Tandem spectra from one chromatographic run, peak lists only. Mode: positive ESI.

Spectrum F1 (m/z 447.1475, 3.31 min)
[187.0217, 3];
[187.8815, 3];
[285.0437, 4];
[285.0750, 49];
[315.1045, 10];
[447.1466, 100]

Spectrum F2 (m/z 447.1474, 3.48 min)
[97.0341, 1];
[240.0327, 1];
[285.0750, 13];
[315.1046, 13];
[447.1465, 100]

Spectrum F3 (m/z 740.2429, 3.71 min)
[122.0263, 17];
[153.0542, 36];
[195.0648, 100];
[318.8309, 4]

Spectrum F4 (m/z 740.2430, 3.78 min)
[122.0264, 17];
[153.0544, 31];
[186.7971, 2];
[195.0649, 100];
[399.4803, 2];
[409.7731, 3]

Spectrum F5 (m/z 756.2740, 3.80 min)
[149.0593, 4];
[167.0699, 28];
[181.0857, 36];
[209.0439, 2];
[211.0964, 100]

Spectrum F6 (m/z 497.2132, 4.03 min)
[118.0646, 4];
[144.0804, 2];
[146.0599, 13];
[188.0705, 100];
[205.0971, 8]

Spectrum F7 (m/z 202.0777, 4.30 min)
[86.0959, 100];
[112.9537, 5];
[132.1013, 11];
[202.0762, 5]

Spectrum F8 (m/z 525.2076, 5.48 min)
[118.0657, 2];
[146.0597, 12];
[159.0915, 2];
[188.0705, 100];
[205.0971, 10];
[294.0320, 2];
[444.4129, 2]

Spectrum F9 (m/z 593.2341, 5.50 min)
[146.0598, 11];
[155.0703, 11];
[159.0919, 4];
[181.0496, 3];
[188.0705, 100];
[205.0966, 7];
[227.0915, 20];
[260.1170, 3];
[269.0813, 13]

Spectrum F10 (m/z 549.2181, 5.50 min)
[84.9596, 3];
[173.2217, 3];
[188.0697, 28];
[259.1180, 4];
[266.8888, 3];
[302.1248, 4];
[319.7192, 3];
[345.1299, 100]

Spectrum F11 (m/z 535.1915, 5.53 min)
[118.0645, 7];
[132.0804, 2];
[144.0803, 3];
[146.0597, 15];
[159.0911, 3];
[188.0704, 100];
[205.0971, 9]

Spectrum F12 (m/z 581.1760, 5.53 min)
[90.9021, 3];
[118.0649, 4];
[146.0596, 11];
[159.0918, 4];
[188.0705, 100];
[205.0967, 9];
[467.0110, 4]

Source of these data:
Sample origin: Sorghum bicolor
Acquired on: Orbitrap Fusion
Material: root
Strain: accession PI29
Method: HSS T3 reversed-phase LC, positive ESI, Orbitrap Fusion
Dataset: Sorghum Root Metabolomics
